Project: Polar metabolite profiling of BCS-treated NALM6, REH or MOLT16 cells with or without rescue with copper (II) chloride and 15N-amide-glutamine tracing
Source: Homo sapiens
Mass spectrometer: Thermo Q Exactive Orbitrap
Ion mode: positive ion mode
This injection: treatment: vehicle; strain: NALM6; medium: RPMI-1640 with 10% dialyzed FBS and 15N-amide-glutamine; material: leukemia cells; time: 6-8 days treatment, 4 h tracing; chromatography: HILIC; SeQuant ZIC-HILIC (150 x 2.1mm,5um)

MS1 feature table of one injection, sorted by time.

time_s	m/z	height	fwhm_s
839	74.014	1.0e5	7
839	268.044	9.1e4	12
839	986.194	8.8e4	10
839	407.053	8.7e4	20
839	426.049	8.1e4	17
839	152.034	7.9e4	17
839	155.048	7.8e4	32
839	401.048	7.4e4	17
839	111.008	6.6e4	12
840	476.196	4.8e5	12
840	468.181	2.7e5	12
840	621.315	2.1e5	6
840	993.703	1.6e5	26
840	137.117	1.3e5	20
840	400.052	1.2e5	17
840	222.039	1.1e5	14
840	828.420	1.1e5	36
842	621.565	1.3e5	8
842	993.503	1.3e5	46
842	322.091	9.3e4	15
842	344.075	8.7e4	15
842	710.644	8.3e4	21
842	214.180	7.1e4	120
842	621.815	6.7e4	41
843	129.102	1.3e5	26
843	154.130	8.8e4	17
843	714.556	6.6e4	9
843	537.006	6.3e4	17
845	154.124	2.5e5	21
845	90.095	1.3e5	18
845	136.100	1.3e5	18
845	84.081	1.1e5	18
845	714.639	7.5e4	20
846	621.690	1.1e5	15
848	177.109	1.3e5	18
848	403.047	8.3e4	20
848	714.805	7.4e4	15
849	199.091	1.4e5	18
854	100.112	3.3e5	472
863	443.094	1.2e5	32
865	70.065	1.7e5	8
869	366.065	2.3e5	18
869	175.108	1.6e5	20
869	371.020	1.3e5	23
869	75.075	6.8e4	6
869	349.038	6.5e4	23
869	621.064	6.1e4	20
871	175.110	4.0e5	15
871	175.180	6.4e4	35
872	119.086	3.9e5	218
872	185.118	1.5e5	15
872	245.193	9.9e4	453
872	827.919	9.4e4	23
872	828.753	8.4e4	9
872	74.024	6.7e4	23
872	175.139	6.4e4	23
874	179.091	1.4e5	21
874	175.134	1.2e5	11
874	621.690	8.3e4	27
874	828.587	7.5e4	30
874	175.101	6.8e4	20
874	82.014	6.4e4	295
874	371.314	6.3e4	56
875	175.127	5.4e5	26
875	175.125	5.1e5	14
875	175.111	5.0e5	17
875	70.065	3.5e5	24
875	175.129	2.6e5	26
875	253.096	1.7e5	24
875	185.134	1.2e5	14
875	213.075	8.4e4	23
875	185.139	6.7e4	21
877	116.071	3.0e5	29
877	229.091	1.4e5	21
877	433.330	1.3e5	463
877	235.056	9.4e4	21
877	187.132	9.1e4	24
877	228.232	8.2e4	462
877	238.114	8.1e4	23
877	73.063	6.2e4	8
877	122.084	6.0e4	24
878	219.083	5.2e5	23
878	184.130	3.2e5	26
878	175.132	1.1e5	27
878	371.211	7.9e4	15
880	207.109	3.5e5	23
880	219.109	1.3e5	21
880	198.186	1.0e5	458
880	75.076	9.9e4	23
880	186.134	9.8e4	24
880	428.035	8.1e4	9
880	142.123	7.8e4	459
880	259.074	7.6e4	21
880	430.029	6.8e4	18
881	175.112	4.4e5	29
881	174.128	2.2e5	528
881	167.104	1.8e5	26
881	138.106	1.7e5	27
881	185.136	1.6e5	26
881	185.119	1.4e5	29
